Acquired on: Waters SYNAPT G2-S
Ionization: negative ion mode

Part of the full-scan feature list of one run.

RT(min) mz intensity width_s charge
4.01 248.899 2.7e2 6 -
4.01 391.194 2.5e2 8 -
4.03 256.154 3.3e3 6 1
4.03 475.084 1.3e3 6 -
4.03 240.123 6.6e2 6 -
4.03 215.129 6.6e2 5 -
4.03 107.050 5.2e2 51 -
4.03 359.169 3.6e2 13 -
4.03 445.203 2.8e2 12 -
4.03 517.081 2.7e2 10 -
4.03 286.166 2.7e2 11 -
4.03 536.173 2.6e2 7 -
4.03 374.088 2.6e2 10 -
4.06 373.148 2.4e3 8 -
4.06 276.086 1.9e3 5 -
4.06 167.071 1.7e3 5 -
4.06 287.185 1.4e3 5 1
4.06 361.185 6.9e2 7 -
4.06 316.120 4.7e2 9 -
4.06 273.170 4.3e2 8 -
4.06 355.046 4.3e2 14 -
4.06 229.017 3.6e2 9 -
4.06 241.054 2.5e2 9 -
4.08 170.082 4.7e3 6 -
4.08 321.009 3.1e3 25 1
4.08 169.087 2.6e3 7 -
4.08 447.125 2.4e3 5 1
4.08 225.053 1.6e3 5 -
4.08 218.086 1.4e3 4 -
4.08 307.046 1.4e3 7 -
4.08 271.049 1.3e3 5 -
4.08 413.146 1.1e3 5 -
4.08 435.130 9.4e2 6 -
4.08 329.027 8.5e2 5 -
4.08 577.150 7.5e2 6 -
4.08 143.108 7.2e2 7 -
4.08 265.003 6.6e2 4 -
4.08 344.993 5.9e2 6 -
4.08 255.159 5.7e2 7 -
4.08 287.022 5.1e2 8 -
4.08 135.046 4.6e2 5 -
4.08 286.070 4.3e2 7 -
4.08 306.137 4.3e2 6 -
4.08 226.030 4.2e2 22 -
4.08 338.032 3.8e2 6 -
4.08 266.140 3.5e2 10 -
4.08 258.038 2.7e2 21 -
4.09 321.154 3.0e3 5 1
4.09 461.105 1.4e3 7 1
4.09 319.138 1.1e3 6 -
4.09 123.081 8.8e2 7 -
4.09 427.195 8.6e2 11 1
4.09 116.928 5.5e2 17 -
4.09 338.037 4.7e2 7 -
4.09 259.028 4.6e2 7 -
4.09 377.178 3.9e2 9 -
4.09 338.984 3.7e2 6 -
4.09 363.073 3.2e2 16 -
4.09 411.128 3.2e2 4 -
4.09 245.014 3.2e2 10 -
4.09 459.220 2.7e2 15 -
4.09 397.179 2.5e2 4 -
4.11 242.139 4.1e3 4 -
4.11 195.114 4.1e3 5 1
4.11 185.118 2.8e3 11 1
4.11 417.210 7.7e2 17 -
4.11 425.178 6.6e2 4 -
4.11 294.136 6.6e2 18 -
4.11 213.112 5.6e2 9 -
4.11 271.115 5.4e2 5 -
4.11 463.120 4.7e2 15 -
4.11 333.153 4.6e2 7 -
4.11 383.008 4.0e2 37 -
4.11 280.167 3.9e2 4 -
4.11 391.149 3.8e2 5 -
4.11 337.975 3.6e2 5 -
4.11 601.172 3.3e2 4 -
4.11 549.026 3.0e2 22 -
4.13 401.180 1.7e3 5 -
4.13 347.133 1.2e3 5 -
4.13 507.145 8.9e2 4 -
4.13 271.154 6.9e2 17 -
4.13 551.265 4.7e2 4 -
4.13 323.076 4.3e2 8 -
4.13 415.194 3.9e2 11 -
4.13 315.180 3.4e2 15 -
4.13 696.171 2.5e2 17 -
4.15 311.111 8.4e2 5 -
4.15 399.164 7.8e2 5 -
4.15 477.099 6.8e2 11 -
4.15 174.956 6.8e2 27 -
4.15 411.074 4.3e2 9 -
4.15 317.196 3.9e2 14 -
4.16 184.098 1.7e3 5 -
4.16 418.206 1.6e3 4 -
4.16 196.097 1.1e3 6 -
4.16 228.124 9.0e2 10 -
4.16 429.209 9.0e2 5 -
4.16 186.113 6.9e2 4 -
4.16 332.079 6.3e2 4 -
4.16 241.107 4.6e2 17 -
4.16 130.966 4.5e2 8 -
4.16 295.129 3.3e2 5 -
4.16 281.138 2.9e2 9 -
4.16 230.085 2.8e2 6 -
4.16 343.914 2.6e2 21 -
4.18 389.143 1.9e3 7 -
4.18 375.163 1.1e3 5 -
4.18 383.168 1.0e3 4 -
4.18 352.019 6.9e2 15 -
4.18 193.036 6.9e2 6 -
4.18 491.080 5.2e2 7 -
4.18 169.123 3.5e2 8 -
4.20 266.103 2.1e3 5 -
4.20 239.128 1.2e3 6 -
4.20 297.097 1.0e3 5 -
4.20 299.056 6.5e2 9 -
4.20 313.164 4.3e2 8 -
4.20 255.122 4.2e2 7 -
4.20 281.101 3.3e2 10 -
4.20 129.092 3.2e2 7 -
4.20 186.930 2.5e2 23 -
4.22 263.128 3.3e3 5 -
4.22 219.139 1.3e3 5 -
4.22 139.076 1.1e3 5 -
4.22 199.097 9.2e2 9 -
4.22 405.209 6.9e2 5 -
4.22 587.104 6.5e2 6 -
4.22 429.172 4.0e2 13 -
4.22 236.092 3.5e2 20 -
4.22 404.170 3.3e2 24 -
4.22 268.119 2.8e2 5 -
4.24 351.015 3.9e3 21 -
4.24 334.057 1.9e3 6 -
4.24 282.095 1.1e3 6 -
4.24 253.017 1.0e3 19 -
4.24 234.973 9.2e2 62 -
4.24 201.113 6.8e2 15 -
4.24 385.147 6.1e2 5 -
4.24 489.100 5.4e2 5 -
4.24 130.066 3.9e2 5 -
4.24 353.013 2.8e2 18 -
4.24 435.221 2.7e2 8 -
4.26 527.043 1.5e3 39 -
4.26 251.128 1.3e3 5 -
4.26 377.179 1.0e3 5 1
4.26 249.076 7.9e2 3 -
4.26 314.032 5.2e2 7 -
4.26 577.116 4.4e2 20 -
4.26 259.027 4.2e2 42 -
4.26 451.200 3.7e2 5 -
4.26 449.197 3.4e2 7 -
4.26 225.112 3.2e2 5 -
4.28 371.169 1.7e3 4 -
4.28 243.123 1.1e3 5 -
4.28 428.192 7.2e2 7 -
4.28 547.012 7.2e2 23 -
4.28 399.126 5.6e2 3 -
4.28 481.133 4.4e2 6 -
4.28 491.115 4.1e2 4 -
4.28 474.081 3.6e2 6 -
4.28 472.161 3.5e2 7 -
4.28 577.109 3.3e2 13 -
4.28 248.899 2.8e2 22 -
4.30 389.143 4.1e3 4 1
4.30 184.098 1.6e3 7 -
4.30 278.102 8.7e2 4 -
4.30 262.069 8.4e2 4 -
4.30 473.106 6.4e2 4 -
4.30 324.038 6.3e2 4 -
4.30 411.124 4.3e2 4 -
4.30 509.091 3.8e2 5 -
4.30 301.164 3.1e2 12 -
4.30 392.079 3.0e2 18 -
4.31 311.055 1.7e3 5 1
4.31 268.037 1.6e3 4 -
4.31 137.024 1.3e3 12 -
4.31 268.155 1.1e3 5 -
4.31 359.169 8.4e2 7 -
4.31 403.191 6.8e2 4 -
4.31 637.137 6.4e2 15 1
4.31 1035.193 6.1e2 4 -
4.31 637.043 5.8e2 4 -
4.31 354.035 5.7e2 18 -
4.31 347.171 5.6e2 4 -
4.33 361.148 2.9e3 5 -
4.33 903.284 2.5e3 4 1
4.33 171.103 1.7e3 4 -
4.33 373.149 8.3e2 6 -
4.33 593.060 5.7e2 6 -
4.33 401.034 4.7e2 26 -
4.33 352.015 4.5e2 11 -
4.33 332.115 3.3e2 16 -
4.33 238.892 3.2e2 15 -
4.33 241.050 3.1e2 20 -
4.33 315.180 2.8e2 12 -
4.33 225.114 2.7e2 8 -
4.35 433.111 3.5e3 5 1
4.35 771.373 3.5e3 4 -
4.35 453.171 3.0e3 5 1
4.35 526.033 1.8e3 40 -
4.35 483.151 1.8e3 5 1
4.35 254.139 1.7e3 8 -
4.35 521.106 7.7e2 4 -
4.35 207.012 7.1e2 31 -
4.35 345.153 7.0e2 5 -
4.35 485.109 6.7e2 5 -
4.35 431.189 6.3e2 8 -
4.35 153.092 5.6e2 5 -
4.35 528.048 4.3e2 17 -
4.35 461.069 3.5e2 5 -
4.35 289.128 2.6e2 17 -
4.36 387.164 1.3e3 6 -
4.36 527.026 6.3e2 25 -
4.36 236.083 2.6e2 11 -
4.38 345.117 3.5e3 5 -
4.38 277.128 1.7e3 5 -
4.38 441.173 4.3e2 7 -
4.38 333.190 2.9e2 9 -
4.38 443.189 2.8e2 19 -
4.38 227.128 2.8e2 8 -
4.40 385.148 2.3e3 6 1
4.40 284.149 1.5e3 5 -
4.40 347.133 1.2e3 6 -
4.40 346.131 1.2e3 17 -
4.40 199.096 1.0e3 5 -
4.40 155.107 8.5e2 5 -
4.40 309.061 8.5e2 5 -
4.40 405.172 7.5e2 5 -
4.40 193.035 7.1e2 5 -
4.40 407.190 5.7e2 5 -
4.40 292.116 5.7e2 4 -
4.40 421.158 5.3e2 15 1
4.40 244.156 3.8e2 5 -
4.40 280.119 3.2e2 9 -
4.40 225.058 2.7e2 8 -
4.43 321.154 2.8e3 6 -
4.43 543.040 1.2e3 30 1
4.43 459.090 1.2e3 6 1
4.43 485.162 1.1e3 5 1
4.43 522.198 8.4e2 13 1
4.43 390.081 4.1e2 5 -
4.43 179.072 2.9e2 7 -
4.43 393.157 2.5e2 13 -
4.44 353.032 2.2e3 26 -
4.44 245.138 8.1e2 8 -
4.44 186.114 6.9e2 4 -
4.44 265.144 6.5e2 5 -
4.44 223.098 5.4e2 9 -
4.44 409.206 4.8e2 4 -
4.44 325.164 3.8e2 6 -
4.44 203.082 3.2e2 32 -
4.46 449.106 2.7e3 6 -
4.46 529.130 8.1e2 6 1
4.46 373.184 7.3e2 9 -
4.46 547.070 6.5e2 5 -
4.46 306.136 6.4e2 6 -
4.46 223.060 6.2e2 7 -
4.46 273.076 5.7e2 6 -
4.46 558.133 4.0e2 31 -
4.46 254.855 3.6e2 18 -
4.46 401.143 2.9e2 8 -
4.48 435.221 2.4e3 4 -
4.48 254.102 1.2e3 4 -
4.48 656.290 4.9e2 6 -
4.48 224.093 3.5e2 4 -
4.48 633.287 3.4e2 5 -
4.48 178.051 3.1e2 14 -
4.48 363.162 2.6e2 16 -
4.50 203.129 3.0e3 4 -
4.50 230.139 1.3e3 4 -
4.50 185.118 1.1e3 4 -
4.50 283.118 9.0e2 4 -
4.50 285.170 7.8e2 4 -
4.50 194.046 5.2e2 5 -
4.50 278.879 4.8e2 8 -
4.50 110.033 3.0e2 35 -
4.50 225.113 2.5e2 5 -
4.51 425.142 7.9e2 6 1
4.51 241.144 6.8e2 4 -
4.51 399.081 4.6e2 4 -
4.51 418.206 4.2e2 4 -
4.51 299.184 2.9e2 5 -
4.53 273.169 1.2e3 6 -
4.53 351.005 1.1e3 5 -
4.53 231.123 6.0e2 9 -
4.53 337.126 4.7e2 4 -
4.53 202.050 2.5e2 33 -
4.55 243.123 1.4e3 11 1
4.55 199.097 9.0e2 7 -
4.55 716.283 5.0e2 4 -
4.55 405.173 4.7e2 12 -
4.55 213.006 3.0e2 19 -
4.55 320.934 3.0e2 37 -
4.56 336.141 3.1e3 6 -
4.56 198.113 2.4e3 5 -
4.56 473.069 1.8e3 6 1
4.56 368.078 1.4e3 5 -
4.56 155.108 1.2e3 6 -
4.56 404.076 1.0e3 6 -
4.56 679.242 9.3e2 5 -
4.56 297.039 6.8e2 7 -
4.56 502.033 6.8e2 5 -
4.56 508.050 6.8e2 5 -
4.56 433.112 6.3e2 7 -
4.56 378.154 4.0e2 6 -
4.56 399.121 3.5e2 5 -
4.56 413.073 3.1e2 4 -
4.56 691.185 2.6e2 26 -
4.56 223.101 2.6e2 15 -
4.58 387.164 2.6e3 6 1
4.58 551.267 1.3e3 5 -
4.58 380.173 1.2e3 12 1
4.58 403.158 9.5e2 5 -
4.58 289.001 3.5e2 33 -
4.58 136.012 2.7e2 44 -
4.58 417.212 2.5e2 7 -
4.61 383.168 2.7e3 5 -
4.61 477.255 2.0e3 5 -
4.61 431.189 2.0e3 5 1
4.61 557.128 1.4e3 41 -
4.61 319.138 1.1e3 6 -
4.61 267.123 7.1e2 6 -
4.61 603.061 6.3e2 6 -
4.61 334.131 2.5e2 7 -
4.63 142.124 3.1e3 5 -
4.63 435.220 2.7e3 5 -
4.63 505.095 2.2e3 6 1
4.63 254.100 1.6e3 6 -
4.63 316.070 1.1e3 6 -
4.63 329.065 1.1e3 5 -
4.63 419.993 8.7e2 5 -
4.63 368.032 7.8e2 5 -
4.63 286.038 7.7e2 5 -
4.63 515.159 7.7e2 5 -
4.63 417.115 5.6e2 10 -
4.63 171.103 4.7e2 6 -
4.63 322.037 4.6e2 7 -
4.63 607.125 4.0e2 18 1
4.63 426.009 3.4e2 5 -
4.64 135.009 2.0e3 41 -
4.64 395.162 1.8e3 5 -
4.64 295.129 6.8e2 4 -
4.64 291.090 6.1e2 39 -
4.64 313.164 3.5e2 4 -
4.64 328.046 2.9e2 4 -
4.66 109.029 3.3e3 40 -
4.66 254.139 2.0e3 5 -
4.66 465.194 7.2e2 5 -
4.66 441.174 3.5e2 8 -
4.68 285.169 8.8e2 4 -
4.68 379.011 8.8e2 17 1
4.68 461.200 5.0e2 4 -
4.70 419.096 2.0e3 5 -
4.70 433.205 1.3e3 6 1
4.70 387.110 4.5e2 5 -
4.70 539.045 3.1e2 5 -
4.70 374.811 2.6e2 5 -
4.71 263.128 4.3e3 4 -
4.71 563.173 2.0e3 5 1
4.71 219.139 1.2e3 4 -
4.71 260.989 1.1e3 26 -
4.71 383.075 7.1e2 5 -
4.71 331.115 4.7e2 4 -
4.71 499.169 3.5e2 5 -
4.73 243.102 1.7e3 4 -
4.73 282.133 1.5e3 7 -
4.73 137.097 7.5e2 4 -
4.73 217.123 7.1e2 4 -
4.73 247.058 6.4e2 4 -
4.73 381.060 6.4e2 6 -
4.73 515.078 5.5e2 10 -
4.73 329.100 5.4e2 4 -
4.73 248.899 3.9e2 8 -
4.73 612.198 3.9e2 8 -
4.73 181.087 3.2e2 4 -
4.73 135.045 3.0e2 8 -
4.73 421.154 2.6e2 17 -
4.75 361.149 4.2e3 5 1
4.75 387.200 2.1e3 5 1
4.75 514.230 1.7e3 9 1
4.75 184.098 1.2e3 5 -
4.75 199.097 9.7e2 7 -
4.75 389.141 9.0e2 9 -
4.75 238.107 8.2e2 6 -
4.75 245.138 3.0e2 10 -
4.75 213.113 2.7e2 7 -
4.76 383.168 1.2e3 8 -
4.76 475.084 9.5e2 6 -
4.76 515.084 6.6e2 14 1
4.76 236.092 5.7e2 29 -
4.76 244.155 2.6e2 5 -
4.76 375.161 2.5e2 9 -
4.79 216.909 3.2e3 78 -
4.79 198.113 1.7e3 5 -
4.79 363.163 9.5e2 6 -
4.79 265.143 8.2e2 5 -
4.79 214.964 3.8e2 12 -
4.79 179.035 2.5e2 8 -
4.81 361.184 1.3e3 6 1
